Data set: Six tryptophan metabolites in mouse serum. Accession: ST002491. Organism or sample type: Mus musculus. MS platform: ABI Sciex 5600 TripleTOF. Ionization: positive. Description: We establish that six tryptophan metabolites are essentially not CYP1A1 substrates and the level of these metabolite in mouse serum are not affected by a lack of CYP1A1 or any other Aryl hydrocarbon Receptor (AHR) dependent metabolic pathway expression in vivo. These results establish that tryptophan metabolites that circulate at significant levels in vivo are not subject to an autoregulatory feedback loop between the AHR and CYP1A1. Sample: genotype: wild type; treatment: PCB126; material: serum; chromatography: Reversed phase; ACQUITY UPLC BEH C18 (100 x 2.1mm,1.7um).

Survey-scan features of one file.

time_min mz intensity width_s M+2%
0.16 269.0999 1.2e2 21 -
0.20 313.9098 1.7e2 24 -
0.20 127.9743 9.9e1 10 -
0.20 228.0909 9.6e1 33 -
0.20 234.9462 9.3e1 43 -
0.20 301.0770 8.2e1 17 -
0.24 512.3494 1.3e2 40 -
0.24 338.2219 1.1e2 45 -
0.28 194.1178 4.3e2 12 -
0.32 122.9635 3.2e2 24 -
0.32 68.9933 1.6e2 24 -
0.32 82.9964 1.4e2 21 -
0.36 234.0984 1.8e2 38 -
0.36 393.2968 1.5e2 45 -
0.36 256.0794 1.5e2 12 -
0.36 209.0797 8.5e1 21 -
0.36 506.3381 6.4e1 24 -
0.40 473.2731 4.4e2 10 -
0.40 627.4311 4.3e2 14 -
0.40 415.2279 3.4e2 10 -
0.40 313.9045 3.0e2 14 -
0.40 126.9672 2.4e2 24 -
0.40 125.9861 2.4e2 29 -
0.40 279.0935 2.1e2 21 -
0.40 141.0700 1.9e2 17 -
0.40 277.8605 1.9e2 21 -
0.40 539.3419 1.8e2 19 -
0.40 255.8337 1.8e2 33 -
0.40 225.9143 1.3e2 14 -
0.40 448.2970 1.2e2 12 -
0.40 258.1377 9.8e1 17 -
0.40 419.3161 9.1e1 21 -
0.48 256.0814 1.2e2 14 -
0.48 487.2835 9.8e1 21 -
0.48 121.9705 5.9e1 36 -
0.52 287.1468 2.3e2 33 -
0.52 223.0634 1.4e2 26 -
0.52 283.8271 1.2e2 29 -
0.52 299.1843 1.1e2 24 -
0.52 153.1275 9.7e1 33 -
